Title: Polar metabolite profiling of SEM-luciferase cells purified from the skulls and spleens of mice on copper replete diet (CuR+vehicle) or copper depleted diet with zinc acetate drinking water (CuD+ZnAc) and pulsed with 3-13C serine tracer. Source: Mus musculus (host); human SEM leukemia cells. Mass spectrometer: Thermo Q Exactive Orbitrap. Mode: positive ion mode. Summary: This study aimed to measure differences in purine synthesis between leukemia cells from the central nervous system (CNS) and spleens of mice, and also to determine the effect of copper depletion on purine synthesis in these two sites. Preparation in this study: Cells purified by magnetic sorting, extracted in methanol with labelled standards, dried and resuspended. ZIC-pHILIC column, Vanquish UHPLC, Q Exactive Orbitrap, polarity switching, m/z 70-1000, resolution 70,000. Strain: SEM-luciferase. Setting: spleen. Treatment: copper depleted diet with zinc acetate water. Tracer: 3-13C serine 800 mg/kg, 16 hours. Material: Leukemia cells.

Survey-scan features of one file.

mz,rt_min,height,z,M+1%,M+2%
71.939,0.35,1.4e6,-,-,-
74.096,0.37,2.3e7,-,-,-
85.076,0.62,1.5e6,-,-,-
98.071,0.62,1.4e6,-,-,-
124.086,0.64,7.2e6,1,7,-
74.096,0.74,1.9e7,-,-,-
73.076,0.80,1.2e6,-,-,-
124.086,0.99,5.6e6,1,7,-
112.086,0.99,2.1e6,-,-,-
74.096,1.09,1.8e7,-,-,-
128.953,1.09,3.5e6,-,-,-
124.086,1.15,6.7e6,-,-,-
85.076,1.17,1.2e6,-,-,-
128.953,1.36,3.4e6,-,-,-
144.927,1.36,1.6e6,-,-,-
74.096,1.40,1.6e7,-,-,-
124.086,1.46,5.6e6,1,6,-
85.076,1.46,2.5e6,-,-,-
98.071,1.46,1.8e6,-,-,-
87.091,1.46,1.4e6,-,-,-
124.086,1.59,7.9e6,-,-,-
85.076,1.59,1.7e6,-,-,-
98.071,1.59,1.3e6,-,-,-
112.086,1.59,1.3e6,-,-,-
904.562,1.67,7.1e6,1,52,18
812.514,1.67,3.7e6,1,55,-
836.514,1.67,3.1e6,1,55,-
788.515,1.67,2.8e6,1,55,-
627.500,1.67,2.6e6,1,46,12
790.532,1.67,2.2e6,1,56,-
909.518,1.67,1.5e6,1,49,20
887.535,1.67,1.3e6,1,51,23
98.071,1.69,2.2e6,-,-,-
85.076,1.69,1.6e6,-,-,-
124.086,1.71,1.5e7,1,7,-
768.521,1.73,5.4e6,1,52,20
724.494,1.73,2.2e6,1,53,26
750.511,1.73,1.7e6,1,47,-
753.530,1.73,1.4e6,1,36,-
810.568,1.75,3.4e7,1,53,22
834.569,1.75,7.1e6,1,56,-
830.538,1.75,5.3e6,-,-,-
836.585,1.75,4.1e6,1,47,-
772.552,1.75,1.5e6,-,-,-
792.522,1.75,1.4e6,1,49,-
740.489,1.75,1.4e6,1,52,-
856.553,1.75,1.3e6,1,57,-
764.489,1.75,1.2e6,1,51,-
782.537,1.77,4.4e7,1,51,-
786.568,1.77,3.6e7,1,49,-
808.553,1.77,2.3e7,1,52,-
768.558,1.77,8.9e6,1,50,-
746.572,1.77,6.3e6,-,-,-
832.553,1.77,5.7e6,1,53,-
794.573,1.77,5.5e6,1,55,-
854.540,1.77,2.5e6,-,-,-
780.521,1.77,2.2e6,-,-,-
858.571,1.77,1.7e6,1,59,-
742.504,1.77,1.7e6,-,-,-
86.951,1.77,1.5e6,-,-,-
792.558,1.77,1.4e6,1,52,-
473.980,1.80,1.9e6,1,18,-
760.552,1.82,4.8e7,1,47,13
758.537,1.82,3.7e7,1,47,-
784.552,1.82,3.4e7,1,46,-
806.538,1.82,1.7e7,1,52,-
703.541,1.82,1.4e7,1,46,17
788.582,1.82,1.1e7,1,39,11
734.536,1.82,1.0e7,1,53,13
744.557,1.82,5.7e6,1,47,-
732.520,1.82,5.7e6,1,48,-
311.173,1.82,5.1e6,1,17,-
356.226,1.82,4.4e6,1,20,-
770.572,1.82,3.9e6,1,40,-
796.588,1.82,3.8e6,1,52,16
756.521,1.82,3.5e6,1,51,-
720.556,1.82,3.3e6,1,47,-
747.575,1.82,3.0e6,1,36,11
831.541,1.82,2.9e6,-,-,-
752.526,1.82,2.7e6,-,-,-
744.520,1.82,2.4e6,-,-,-
766.505,1.82,2.3e6,-,-,-
772.589,1.82,2.3e6,-,-,-
336.312,1.82,2.1e6,1,27,-
646.366,1.82,1.8e6,-,-,-
690.393,1.82,1.6e6,1,44,-
84.509,1.82,1.5e6,-,-,-
855.543,1.82,1.5e6,-,-,-
718.541,1.82,1.4e6,1,53,-
781.525,1.82,1.3e6,-,-,-
399.372,1.82,1.3e6,1,28,-
838.599,1.82,1.2e6,-,-,-
84.285,1.82,1.2e6,-,-,-
393.266,1.84,2.1e7,1,21,3
421.294,1.84,1.3e7,1,22,4
376.240,1.84,1.1e7,1,22,-
449.323,1.84,1.0e7,1,27,-
434.287,1.84,3.7e6,-,-,-
352.304,1.84,2.8e6,1,25,-
602.340,1.84,1.5e6,1,39,-
734.420,1.84,1.3e6,1,37,-
746.534,1.84,1.2e6,1,59,-
814.599,1.84,1.2e6,-,-,-
468.945,1.88,3.2e6,1,21,-
557.161,1.88,2.3e6,1,35,-
354.320,1.88,1.2e6,1,28,-
745.524,1.88,1.2e6,-,-,-
813.651,1.90,1.5e6,1,55,-
514.289,1.90,1.5e6,-,-,-
412.367,1.90,1.4e6,1,39,-
477.350,1.90,1.3e6,-,-,-
442.011,1.92,3.4e6,1,18,-
558.314,1.92,1.8e6,1,29,-
470.040,1.92,1.5e6,-,-,-
446.967,1.94,2.5e6,1,20,-
628.348,1.94,2.1e6,-,-,-
740.431,1.94,2.0e6,-,-,-
421.237,1.94,1.5e6,-,-,-
870.967,1.94,1.4e6,-,-,-
379.229,1.98,2.4e6,2,48,-
357.219,1.98,1.9e6,2,38,-
606.335,1.98,1.8e6,2,52,-
401.240,1.98,1.7e6,2,48,-
423.252,1.98,1.5e6,2,39,-
358.184,2.00,5.6e6,1,22,-
652.377,2.00,5.6e6,1,31,-
496.310,2.00,4.6e6,1,30,-
400.320,2.00,3.9e6,1,25,-
692.373,2.00,3.9e6,-,-,-
696.404,2.00,3.6e6,-,-,-
264.071,2.00,2.4e6,1,16,32
736.399,2.00,2.3e6,1,35,27
584.322,2.00,2.0e6,2,48,-
426.335,2.00,1.9e6,1,30,-
649.349,2.00,1.8e6,-,-,-
672.374,2.00,1.6e6,2,57,-
650.361,2.00,1.6e6,2,78,-
540.296,2.00,1.5e6,2,53,-
562.310,2.00,1.4e6,2,55,-
780.427,2.00,1.3e6,-,-,-
522.322,2.00,1.3e6,-,-,-
694.388,2.00,1.3e6,-,-,-
410.352,2.00,1.3e6,-,-,-
524.338,2.01,5.3e6,1,33,-
289.239,2.01,4.2e6,1,16,-
124.086,2.03,8.7e6,-,-,-
85.076,2.03,2.5e6,-,-,-
459.041,2.03,2.5e6,1,25,-
98.071,2.03,1.9e6,-,-,-
377.214,2.03,1.4e6,-,-,-
226.177,2.05,1.6e7,1,13,-
244.185,2.05,1.1e7,1,13,-
608.350,2.05,8.4e6,1,29,8
520.299,2.07,1.1e7,1,24,4
564.325,2.07,1.1e7,1,27,6
74.096,2.07,1.0e7,-,-,-
604.319,2.07,6.8e6,1,27,-
648.346,2.07,5.3e6,-,-,-
302.232,2.07,2.0e6,1,20,-
266.165,2.07,1.5e6,-,-,-
648.224,2.07,1.5e6,1,39,-
693.376,2.07,1.4e6,-,-,-
198.184,2.07,1.2e6,-,-,-
560.294,2.09,6.7e6,1,28,-
372.292,2.09,3.9e6,1,24,-
476.277,2.11,1.1e7,1,23,5
516.268,2.11,5.4e6,1,23,-
212.162,2.11,3.3e6,1,13,-
433.258,2.11,2.1e6,-,-,-
230.170,2.11,1.7e6,-,-,-
370.276,2.11,1.3e6,1,23,-
214.178,2.13,1.9e6,-,-,-
251.179,2.13,1.8e6,1,19,-
149.059,2.15,2.0e6,-,-,-
344.263,2.15,1.5e6,-,-,-
216.193,2.15,1.2e6,-,-,-
432.255,2.17,1.1e7,-,-,-
388.234,2.17,1.1e7,1,18,3
472.246,2.17,3.6e6,1,18,-
344.211,2.19,9.1e6,1,16,-
428.224,2.19,1.8e6,1,23,-
327.187,2.19,1.6e6,-,-,-
198.148,2.19,1.6e6,-,-,-
238.095,2.21,2.1e6,1,19,35
222.028,2.21,1.5e6,-,-,-
300.190,2.23,4.2e6,1,16,31
288.207,2.23,4.0e6,1,14,-
283.165,2.23,2.9e6,-,-,-
239.062,2.24,9.0e6,1,10,-
224.080,2.24,1.9e6,1,17,32
137.082,2.26,1.2e6,-,-,-
124.086,2.28,1.2e7,1,7,-
239.144,2.28,5.5e6,1,12,-
112.086,2.28,4.7e6,-,-,-
73.076,2.28,2.2e6,-,-,-
140.081,2.28,1.2e6,-,-,-
192.159,2.36,8.9e6,1,9,-
195.122,2.40,7.4e6,1,8,-
240.176,2.42,1.4e6,-,-,-
114.091,2.46,2.5e6,-,-,-
